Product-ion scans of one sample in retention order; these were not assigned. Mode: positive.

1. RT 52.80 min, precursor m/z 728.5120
strong (>30%): 685.432 686.438
medium (5-30%): 184.072 545.432 687.441
weak (<5%): 146.979 523.458 524.483 546.478 551.314 685.537 728.520

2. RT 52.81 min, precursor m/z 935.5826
strong (>30%): 935.589
medium (5-30%): 621.477
weak (<5%): 622.480 659.871 728.528 745.483 796.510 804.530 809.582 868.056 894.169 898.519 932.143 932.638 933.572 934.049

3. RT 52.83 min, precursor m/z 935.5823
strong (>30%): 935.590
medium (5-30%): 932.638 933.574
weak (<5%): 283.269 599.509 621.491 622.479 745.469 798.525 804.549 805.543 849.669 855.515 898.535 899.026 931.515 932.113 932.541 933.142 933.301 933.453 934.075

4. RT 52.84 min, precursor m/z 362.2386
strong (>30%): 362.243
medium (5-30%): 158.965 226.959 360.093

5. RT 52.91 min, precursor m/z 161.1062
strong (>30%): 134.097 135.104 148.112 149.120 161.110
medium (5-30%): 73.980 99.917 112.136 118.066 119.079 120.081 125.028 145.075 146.082

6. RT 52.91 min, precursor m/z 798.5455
strong (>30%): 136.113
medium (5-30%): 93.073 137.112 146.982 164.007 184.076 599.553 665.537 755.354 766.516 766.967 782.569 783.555 794.607 795.513 795.653 795.986 796.028 796.500 796.634 796.655 797.022

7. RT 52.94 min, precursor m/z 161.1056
strong (>30%): 134.097 146.083 149.117
medium (5-30%): 120.081 131.057 135.105 136.109 145.075 148.106 159.091

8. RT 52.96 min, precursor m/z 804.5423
strong (>30%): 146.982 621.489 804.554
medium (5-30%): 120.967 144.080 175.154 184.078 203.175 313.268 479.281 599.497 600.512 603.551 622.484 625.536 745.481 766.973 767.434 800.535 802.487 802.538 803.025

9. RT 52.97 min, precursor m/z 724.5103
strong (>30%): 685.437 686.438
medium (5-30%): 184.081 523.473 687.447 722.439
weak (<5%): 146.975 441.243 518.293 685.731 686.566 688.462 720.566 721.493 722.944 724.518

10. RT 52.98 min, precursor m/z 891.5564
strong (>30%): 891.564
medium (5-30%): 854.507 890.051
weak (<5%): 226.955 231.116 558.324 697.486 697.594 723.502 756.533 790.013 821.686 822.686 823.481 855.031 855.550 856.004 881.130 888.606 889.153 889.305 889.568

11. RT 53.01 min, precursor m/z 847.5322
strong (>30%): 847.536
medium (5-30%): 599.498 723.485 724.517 810.496
weak (<5%): 146.984 150.125 184.084 189.141 190.168 532.823 577.523 600.511 782.553 810.995 811.487 811.999 843.733 844.589 844.978 845.559 846.010

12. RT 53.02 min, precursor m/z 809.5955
strong (>30%): 150.128
medium (5-30%): 146.981 151.130 184.074 805.546 809.597
weak (<5%): 603.544 626.529 749.502 806.553

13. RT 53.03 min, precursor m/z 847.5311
strong (>30%): 847.542
medium (5-30%): 146.983 599.497 810.511
weak (<5%): 121.099 189.102 226.949 461.263 547.438 577.513 600.499 723.475 724.511 745.451 782.584 783.564 810.995 815.535 843.669 844.500 844.565 845.503

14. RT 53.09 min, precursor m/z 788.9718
strong (>30%): 184.072 786.604 788.977
medium (5-30%): 98.983 122.097 125.105 130.158 185.076 186.069 336.716 457.276 585.524 607.497 649.519 687.481 728.503 731.490 732.499 784.592 785.585 785.632 786.508

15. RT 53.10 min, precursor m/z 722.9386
strong (>30%): 685.439
medium (5-30%): 184.075 578.514 686.435 686.611 722.939
weak (<5%): 123.124 273.214 416.254 561.523 579.528 663.443 681.502 685.882 703.449 719.494 720.768 721.428

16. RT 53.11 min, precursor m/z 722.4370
strong (>30%): 685.429
medium (5-30%): 184.074 578.526 674.966 686.440 720.564
weak (<5%): 120.962 164.015 226.933 279.261 432.253 495.255 579.520 681.471 685.572 718.533 719.538 720.937

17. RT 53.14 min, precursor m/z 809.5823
strong (>30%): 150.129
medium (5-30%): 146.981 151.132 184.071 805.527
weak (<5%): 749.493 806.528

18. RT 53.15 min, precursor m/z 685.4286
strong (>30%): 685.434
weak (<5%): 296.185 377.258 649.436 659.753 665.739 683.245 683.425 683.764

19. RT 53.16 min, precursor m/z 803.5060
strong (>30%): 803.508
medium (5-30%): 136.111 146.982 621.483 622.492 625.511 745.472
weak (<5%): 184.076 239.240 273.191 313.282 441.233 489.222 599.502 603.523 746.471 747.484 766.498 773.412 780.528 782.562 801.478

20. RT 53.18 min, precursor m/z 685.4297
strong (>30%): 685.434
weak (<5%): 317.199 377.230 404.214 420.275 656.432 683.438

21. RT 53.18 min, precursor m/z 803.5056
strong (>30%): 803.512
medium (5-30%): 600.526 621.479 622.482
weak (<5%): 115.077 136.113 146.982 147.115 184.076 273.700 313.272 314.287 582.852 599.495 600.497 625.502 745.463 746.475 766.450 792.589 801.616 801.991

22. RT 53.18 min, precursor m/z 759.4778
strong (>30%): 184.073
medium (5-30%): 146.979 239.234 551.506 692.521 698.481 723.447 756.554 757.559
weak (<5%): 97.086 107.130 125.003 166.060 167.082 339.287 482.262 552.478 722.424 756.456 757.482

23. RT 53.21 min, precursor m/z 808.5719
strong (>30%): 150.129
medium (5-30%): 135.105 146.981 151.131 184.073 804.526 805.526 808.581
weak (<5%): 185.078 322.874 489.244 603.570 621.490 622.478 623.470 625.632 626.535 627.672 782.566 806.530

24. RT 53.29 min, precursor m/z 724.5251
strong (>30%): 685.432 686.438
medium (5-30%): 146.981 184.068 377.263 687.430 688.441 706.194 720.600 721.585 722.369 722.438 722.549 722.937 724.522
weak (<5%): 185.080 579.536 685.577

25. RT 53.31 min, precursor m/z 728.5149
strong (>30%): 685.434 686.440 687.449
medium (5-30%): 146.012 146.982 164.013 184.072 339.289 523.463 544.449 587.539 686.552 724.472 724.526 726.455 728.513

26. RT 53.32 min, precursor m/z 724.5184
strong (>30%): 685.439 686.440
medium (5-30%): 158.972 184.066 545.456 546.455 687.450 722.433 722.547 722.933
weak (<5%): 120.962 146.973 164.009 279.268 607.388 685.659 704.464 722.683 722.814

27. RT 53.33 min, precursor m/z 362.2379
strong (>30%): 362.240
medium (5-30%): 158.961 226.949
weak (<5%): 181.162 193.031 230.059 270.120

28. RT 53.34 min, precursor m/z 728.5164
strong (>30%): 685.431 686.439
medium (5-30%): 146.983 226.119 280.175 392.303 488.330 551.323 669.454 687.447 690.324 725.470 725.503
weak (<5%): 587.524 589.563 704.435

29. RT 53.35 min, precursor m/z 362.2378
strong (>30%): 362.243
medium (5-30%): 149.120 158.965
weak (<5%): 193.767 226.949

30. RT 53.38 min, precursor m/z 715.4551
strong (>30%): 715.458
medium (5-30%): 575.500 577.518
weak (<5%): 95.086 165.158 184.073 239.237 267.851 273.694 330.898 339.295 377.249 420.871 440.284 571.472 576.505 599.544 671.370 678.424 688.477 713.474 713.798

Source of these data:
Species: Homo sapiens
MS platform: maXis
Study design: Metabolomics of human cystic fibrosis lung tissue samples analysed by mass spectrometry.
Clinical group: cystic fibrosis
Method: maXis instrument
Material: lung tissue
Dataset: CysticFibrosis LungTissue
